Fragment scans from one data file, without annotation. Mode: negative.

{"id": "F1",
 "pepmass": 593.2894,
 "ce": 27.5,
 "peak_mz": [61.9869,71.0490,121.0282,146.0810,166.0085,177.0376,203.0528,204.0596,209.0454,213.0549,217.1184,219.0477,220.0552,229.9632,247.0428,248.0496,283.1331,284.1393,288.1203,289.1273,295.0607,297.1131,316.1128,317.1213,318.1252,383.1638,561.2637,562.2665],
 "RelativeIntensity": [4,4,4,8,2,3,16,4,4,7,2,5,8,3,18,5,18,3,2,2,5,7,12,98,8,2,100,14]}

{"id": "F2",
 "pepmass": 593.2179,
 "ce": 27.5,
 "peak_mz": [55.0176,59.0125,61.9869,99.0439,113.0234,113.0597,121.0284,137.0598,139.0391,139.0755,141.0547,167.0705,183.0655,209.0449,211.1120,255.1023,267.1015,295.0973,337.1081,339.1747,359.0916,368.1409,383.1651,384.1691,451.1548,533.1970,549.1033,593.2169],
 "RelativeIntensity": [9,5,3,9,3,5,39,2,8,2,29,7,30,22,5,9,2,7,4,4,3,4,29,4,14,5,2,100]}

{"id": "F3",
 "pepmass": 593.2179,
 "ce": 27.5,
 "peak_mz": [55.0176,59.0125,61.9870,80.9637,99.0440,113.0232,113.0598,139.0390,141.0548,166.0622,167.0708,183.0656,209.1180,211.1126,255.1022,277.0872,295.0963,321.1127,337.1083,339.1752,359.0924,368.1422,383.1652,384.1694,451.1548,489.1538,533.1956,593.2169],
 "RelativeIntensity": [9,5,10,2,8,3,5,7,28,3,7,26,5,5,10,2,5,2,3,3,4,4,24,3,13,3,4,100]}

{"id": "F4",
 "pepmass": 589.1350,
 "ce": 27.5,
 "peak_mz": [93.0334,119.0491,125.0233,126.0266,137.0234,151.0390,161.0233,169.0133,170.0167,193.0135,257.0815,317.0670,437.1227],
 "RelativeIntensity": [2,3,62,2,5,4,6,100,4,4,3,2,3]}

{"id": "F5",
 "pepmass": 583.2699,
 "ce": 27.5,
 "peak_mz": [99.0803,152.0469,167.0705,168.0739,267.1023,415.1910,583.2706],
 "RelativeIntensity": [18,4,100,5,2,4,3]}

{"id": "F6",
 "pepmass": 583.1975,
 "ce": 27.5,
 "peak_mz": [57.0333,65.0020,79.0176,97.0283,99.0803,119.0491,121.0284,124.0155,127.0390,139.0391,145.0285,149.0599,153.0548,165.0185,167.0706,171.0442,181.0499,183.0291,193.0499,253.1233,283.0977,285.0768,286.0804,297.1131,298.1165,299.0922,313.1082,583.1970],
 "RelativeIntensity": [6,9,17,7,8,71,4,4,3,6,5,16,5,29,34,6,9,4,28,13,10,52,4,100,10,9,26,31]}

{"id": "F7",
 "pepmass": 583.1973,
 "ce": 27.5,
 "peak_mz": [55.0175,57.0332,79.0176,99.0803,109.9997,140.0105,149.0599,165.9896,167.0705,171.0443,182.0212,193.0499,197.0450,253.1230,270.0538,283.0612,285.0762,297.1130,298.1165,356.1050,415.1180,583.1965],
 "RelativeIntensity": [2,6,6,7,3,7,7,3,24,3,16,8,7,17,2,2,6,100,11,2,3,11]}

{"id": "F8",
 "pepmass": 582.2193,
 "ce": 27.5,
 "peak_mz": [61.9870],
 "RelativeIntensity": [100]}

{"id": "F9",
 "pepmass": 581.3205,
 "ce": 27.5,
 "peak_mz": [61.9870,255.1019,283.0974,297.1128],
 "RelativeIntensity": [100,3,4,9]}

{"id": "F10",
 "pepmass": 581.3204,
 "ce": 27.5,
 "peak_mz": [61.9870,167.0705,279.2332,297.1131],
 "RelativeIntensity": [100,4,3,4]}

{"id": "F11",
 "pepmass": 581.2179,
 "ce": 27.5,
 "peak_mz": [55.0176,57.0332,79.0176,99.0803,138.0313,149.0597,153.0549,167.0704,168.0738,171.0441,179.0343,180.0418,183.0805,193.0498,195.0656,253.1231,254.1266,283.0978,297.1131,298.1163,369.1485,385.1436,387.1614,581.2177],
 "RelativeIntensity": [3,7,10,10,8,11,7,39,2,3,5,8,3,13,8,19,2,5,100,9,2,2,4,40]}

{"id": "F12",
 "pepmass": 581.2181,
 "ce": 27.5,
 "peak_mz": [57.0327,79.0176,85.0647,99.0804,111.0441,135.0441,149.0598,151.0754,153.0547,165.0913,167.0706,171.0444,179.0342,183.0809,193.0500,195.0656,209.0812,239.1069,253.1232,255.1030,283.0976,284.1009,297.1132,298.1165,369.1496,387.1600,413.1400,581.2175],
 "RelativeIntensity": [6,9,4,8,4,5,6,2,9,4,30,4,5,3,8,6,16,2,15,4,72,7,100,10,3,3,2,6]}

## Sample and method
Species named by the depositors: Morella rubra
Instrument: Q Exactive
Project: Reference metabolome of Morella rubra, several tissues, redundant spectra removed
